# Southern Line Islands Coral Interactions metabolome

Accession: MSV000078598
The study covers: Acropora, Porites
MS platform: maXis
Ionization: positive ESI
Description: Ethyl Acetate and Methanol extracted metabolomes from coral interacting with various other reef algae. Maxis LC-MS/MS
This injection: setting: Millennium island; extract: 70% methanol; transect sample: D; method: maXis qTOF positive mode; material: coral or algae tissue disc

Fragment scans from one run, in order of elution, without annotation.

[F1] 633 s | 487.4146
155.105 143
158.966 225
200.967 124
277.173 182
345.180 124
401.310 164
431.312 164
466.305 122
472.298 131
485.240 138
485.358 318
485.397 297
485.444 161
487.408 999

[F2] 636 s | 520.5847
158.956 71
184.886 66
254.284 70
270.315 108
431.239 69
501.385 55
517.286 59
517.384 94
518.338 79
518.388 93
518.420 60
518.428 87
518.569 104
520.581 999

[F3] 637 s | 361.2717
93.060 555
122.101 680
158.961 999
159.966 596
173.026 888
205.087 583
209.079 624
219.097 596
249.146 611
303.183 735
305.212 694
336.314 611
345.197 569
359.363 819

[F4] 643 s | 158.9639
116.049 999
118.063 450
142.066 362
142.106 166
145.073 490
146.088 490

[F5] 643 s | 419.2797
146.979 339
175.072 327
179.071 357
197.996 386
198.960 333
225.077 303
235.133 541
241.082 369
251.133 345
293.131 321
361.228 475
417.247 999
417.293 595
417.373 327

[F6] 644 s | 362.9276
158.963 426
179.103 79
193.081 141
223.090 76
226.953 248
249.153 81
273.191 79
275.158 75
277.153 76
305.138 155
305.209 76
360.215 103
361.233 590
361.272 999

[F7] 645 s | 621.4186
133.107 166
209.118 282
226.953 230
251.165 181
311.303 160
422.903 198
510.568 210
557.477 221
619.407 277
619.440 411
619.509 195
619.533 184
619.742 178
621.419 999

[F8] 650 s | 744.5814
125.104 249
226.950 356
338.005 261
463.200 249
494.571 489
548.263 232
701.422 321
741.402 313
741.590 999
741.702 240
742.600 390
742.644 253
742.708 253
744.574 973

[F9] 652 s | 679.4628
195.170 169
209.053 172
226.954 246
342.211 188
361.271 207
521.225 230
524.214 220
607.403 179
663.448 220
665.117 198
676.485 207
677.453 335
677.580 236
679.456 999

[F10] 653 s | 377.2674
159.039 349
165.092 391
171.096 363
219.096 342
225.005 342
238.241 349
239.157 384
265.202 335
319.154 363
319.225 377
331.187 356
359.259 419
375.243 999
377.263 594

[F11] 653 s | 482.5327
160.135 175
181.154 186
228.232 247
251.135 297
254.284 208
256.261 394
258.278 183
282.310 211
285.295 179
311.344 200
353.173 183
399.204 197
480.539 999
482.529 884

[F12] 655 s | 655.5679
117.094 520
175.120 500
196.066 510
221.160 601
235.098 825
307.243 530
387.331 530
445.334 734
571.461 754
585.523 581
653.388 703
653.444 764
653.544 999
653.600 601

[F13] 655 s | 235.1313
111.942 50
134.828 60
166.130 370
207.868 410
209.879 360
235.128 999

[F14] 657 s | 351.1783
163.071 594
163.149 580
183.091 608
185.106 608
193.081 661
211.097 635
223.081 661
251.165 594
269.237 608
277.136 999
291.237 635
305.173 608
349.181 945
349.194 985

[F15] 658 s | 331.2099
126.896 99
154.140 114
155.073 88
175.113 101
179.065 92
181.041 94
197.081 88
215.129 101
237.170 81
270.113 99
273.147 99
273.173 90
329.185 130
331.208 999

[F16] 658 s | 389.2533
111.082 51
113.077 58
163.001 51
165.950 58
209.019 55
215.094 53
266.179 54
271.157 53
329.220 57
333.200 52
373.240 80
387.165 74
387.237 95
389.251 999

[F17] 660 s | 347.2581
148.116 647
150.089 619
186.130 647
192.074 633
193.044 690
209.076 675
235.129 647
261.136 605
282.207 675
285.157 718
287.150 999
291.157 605
305.043 647
345.200 675

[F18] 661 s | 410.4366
77.079 100
131.086 138
140.145 112
158.151 201
161.108 100
165.088 104
172.167 100
179.102 148
183.138 100
186.189 98
191.146 106
268.298 102
337.936 125
410.433 999

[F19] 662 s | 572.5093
112.126 154
226.951 262
405.289 171
502.460 190
504.480 182
505.349 154
551.528 317
552.519 171
569.478 396
570.324 182
570.361 190
570.496 361
570.554 190
572.508 999

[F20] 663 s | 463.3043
138.074 262
165.094 336
211.130 287
226.945 356
305.202 297
317.245 272
337.171 307
403.312 322
404.245 267
409.069 282
443.349 430
460.409 356
461.273 559
461.346 999

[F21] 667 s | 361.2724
90.977 490
107.091 509
123.080 569
158.961 999
162.131 609
173.091 509
226.955 550
239.222 490
249.184 919
255.157 509
273.167 500
317.137 520
345.172 520
359.255 580

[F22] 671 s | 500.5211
123.044 117
158.962 761
160.967 98
226.949 626
243.296 107
254.156 98
279.151 94
291.228 122
355.216 96
403.215 135
415.387 175
443.348 103
497.550 371
500.522 999

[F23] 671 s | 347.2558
123.040 610
132.992 571
181.087 571
207.094 584
243.129 597
261.191 610
273.172 597
287.145 636
287.171 558
291.159 584
292.133 688
302.168 558
345.149 999
345.238 688

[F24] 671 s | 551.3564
123.043 218
163.156 249
199.145 218
228.229 299
232.218 237
256.265 330
413.232 218
548.367 602
548.565 245
548.612 673
549.269 416
549.366 956
549.410 397
551.351 999

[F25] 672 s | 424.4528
162.103 45
167.072 48
172.170 70
200.201 110
217.194 44
219.117 50
228.233 71
242.289 66
252.031 45
256.265 49
296.322 54
389.410 45
422.429 142
424.448 999

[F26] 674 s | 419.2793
111.006 231
122.031 223
127.113 244
193.083 300
199.030 211
231.112 215
233.126 248
331.270 223
359.166 309
416.421 991
417.262 268
417.290 634
417.426 898
419.276 999

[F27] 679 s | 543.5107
132.988 327
135.002 647
181.083 427
234.123 346
289.736 346
339.031 327
339.221 377
357.162 327
387.230 339
487.393 333
540.288 440
540.449 358
541.445 873
541.505 999

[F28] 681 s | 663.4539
135.116 244
226.951 253
296.739 253
495.269 999
496.265 338
551.325 891
551.697 267
552.329 380
553.325 281
593.332 502
607.382 516
608.389 300
661.457 338
661.507 324

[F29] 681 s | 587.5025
138.065 381
215.052 342
235.147 381
289.073 407
385.286 407
525.290 401
527.455 407
529.451 394
583.868 427
584.408 401
585.349 506
585.459 605
585.507 999
585.918 394

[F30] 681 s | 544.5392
179.112 296
211.089 344
305.115 267
305.209 281
393.390 281
411.238 301
525.842 267
527.450 262
530.384 291
541.394 306
541.498 999
542.333 306
542.493 567
542.550 291

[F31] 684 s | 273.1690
103.018 463
109.074 389
135.113 315
138.110 315
140.107 579
141.009 294
171.101 400
172.105 368
184.109 452
185.104 410
185.123 358
222.874 505
256.257 326
273.166 999

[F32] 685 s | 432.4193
90.975 236
108.079 227
109.062 223
158.963 999
177.085 299
207.102 241
229.077 236
231.057 227
235.153 259
371.184 312
371.218 227
373.237 384
375.234 406
430.297 308

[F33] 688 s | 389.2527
167.065 64
181.154 65
206.755 71
233.121 96
263.155 63
275.152 95
289.185 64
307.287 63
317.194 57
331.162 65
371.146 57
373.200 56
387.228 166
389.251 999

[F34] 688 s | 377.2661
123.037 370
135.080 219
161.059 201
174.929 227
175.037 232
175.952 232
231.139 268
273.144 245
311.086 241
317.210 339
361.203 210
375.185 308
375.241 999
377.267 357

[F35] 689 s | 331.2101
91.055 127
138.106 107
144.977 91
154.972 84
155.108 111
240.262 89
244.127 113
271.168 100
291.159 100
297.174 87
297.740 120
312.211 113
329.123 95
331.207 999

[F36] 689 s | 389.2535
84.969 47
99.126 47
123.040 60
211.893 56
280.129 48
287.141 72
299.143 50
299.749 47
329.188 47
331.265 74
334.176 49
387.194 122
387.236 110
389.250 999

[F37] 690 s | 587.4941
226.949 495
235.136 256
249.147 318
273.187 231
306.134 231
361.268 334
499.486 305
517.423 252
585.396 235
585.441 339
585.487 999
585.539 322
585.548 322
587.501 561

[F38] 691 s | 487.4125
106.063 398
158.964 294
175.156 294
181.119 346
267.125 372
281.143 300
311.211 300
324.358 464
366.801 294
392.241 333
421.267 352
427.248 307
485.388 653
487.411 999

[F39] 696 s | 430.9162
158.963 999
167.067 308
192.138 313
257.113 267
277.184 257
345.279 323
346.252 277
361.234 247
371.203 338
373.228 283
415.290 272
429.230 242
429.281 404
429.325 479

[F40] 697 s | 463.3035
206.043 109
219.138 144
253.142 156
357.237 148
359.233 113
389.244 158
401.310 119
403.315 111
447.303 111
460.345 119
461.281 220
461.331 154
461.350 129
463.299 999

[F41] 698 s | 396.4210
93.061 118
123.114 146
165.098 157
190.040 123
236.108 136
249.257 118
261.133 115
281.136 199
285.297 259
296.196 128
298.322 157
378.416 170
394.210 131
396.421 999

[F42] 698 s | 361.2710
109.100 691
138.092 430
141.053 570
147.038 430
158.963 943
185.133 495
226.952 560
303.143 663
303.201 448
305.146 467
315.209 495
359.207 542
359.258 673
361.272 999

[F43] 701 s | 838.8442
109.102 152
138.093 160
158.965 199
226.950 999
362.924 711
421.289 184
430.914 559
431.919 170
498.897 168
522.594 511
522.688 165
523.595 249
566.893 155
836.819 157

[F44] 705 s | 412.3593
105.066 63
119.091 78
123.041 56
123.083 55
145.097 100
151.109 69
258.284 60
281.167 69
282.149 63
331.192 59
357.214 59
410.207 63
410.441 72
412.359 999

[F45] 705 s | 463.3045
204.171 84
235.137 81
249.184 120
291.231 85
292.166 132
344.745 84
375.284 123
389.252 93
407.228 82
460.356 101
460.418 87
461.277 120
461.354 210
463.302 999

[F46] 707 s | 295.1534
106.069 489
120.056 413
121.066 402
137.060 532
137.081 532
137.097 554
139.092 565
142.120 478
158.961 999
181.087 532
199.876 413
223.095 619
237.106 434
243.024 445

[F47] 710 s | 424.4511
130.160 223
137.052 214
151.144 210
172.166 754
173.176 210
205.131 223
224.043 227
256.269 210
281.139 326
350.794 219
353.165 241
361.264 241
366.201 241
424.447 999

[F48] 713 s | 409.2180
161.134 617
195.065 679
221.111 752
226.947 641
235.133 900
244.107 691
255.122 789
256.271 888
275.131 715
323.150 679
350.212 641
351.175 715
407.229 999
407.358 691

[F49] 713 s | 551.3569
254.284 261
255.163 208
268.301 275
282.316 516
283.319 183
307.185 169
309.145 189
464.521 289
492.550 666
506.564 339
549.349 194
549.392 228
549.583 178
551.354 999

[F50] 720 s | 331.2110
107.082 110
123.082 235
143.083 112
158.092 102
168.069 86
175.831 146
177.052 86
206.126 149
232.127 110
251.125 128
263.119 146
296.107 97
329.195 97
331.210 999

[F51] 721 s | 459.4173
123.044 548
158.960 569
207.059 548
208.154 623
233.108 935
234.124 656
295.193 548
303.189 999
340.385 580
401.282 784
443.351 860
457.292 763
457.357 838
459.414 999

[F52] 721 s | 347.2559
104.990 803
111.088 749
154.823 749
159.072 785
167.093 767
193.083 838
209.077 785
226.111 821
233.074 732
255.157 732
261.185 999
330.167 732
331.151 767
345.131 981

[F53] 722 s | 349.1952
49.017 857
123.041 908
133.079 804
193.082 960
205.013 597
205.039 584
215.074 700
221.115 610
237.109 610
249.108 584
289.215 908
331.245 636
347.159 636
347.203 999

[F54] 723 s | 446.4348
107.971 461
130.156 453
158.960 598
175.954 469
188.983 623
193.085 914
265.149 530
335.149 623
379.178 598
385.300 632
387.241 760
389.292 692
443.302 999
444.352 598

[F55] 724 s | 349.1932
100.110 680
123.038 999
137.057 597
150.092 624
164.080 583
179.078 777
193.083 583
195.065 583
214.061 791
235.080 694
277.134 638
305.203 610
333.239 638
347.200 749

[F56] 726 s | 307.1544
133.105 336
149.136 304
191.062 424
192.067 376
193.012 296
195.085 400
202.131 448
205.116 336
212.235 352
239.121 336
242.107 352
272.139 336
288.168 304
305.163 999

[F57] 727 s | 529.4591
103.132 331
158.965 470
279.187 314
299.159 308
319.215 314
399.283 337
403.316 319
429.259 494
443.392 383
471.378 424
526.623 546
527.331 540
527.385 337
527.446 999

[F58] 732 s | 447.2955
158.965 78
221.119 74
237.111 55
242.922 56
245.081 67
267.166 75
333.204 80
387.286 82
429.299 81
444.357 74
445.285 78
445.324 201
445.366 118
447.292 999

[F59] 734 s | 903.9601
226.952 51
294.935 42
362.921 95
430.916 209
452.482 999
453.486 353
454.489 76
475.318 40
498.900 59
522.599 130
523.593 62
524.602 42
566.884 95
634.884 54

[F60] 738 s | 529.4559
137.064 206
179.109 206
193.082 311
226.947 323
239.125 206
247.097 291
263.244 225
447.313 327
470.320 222
473.390 288
527.292 218
527.329 369
527.441 393
529.458 999
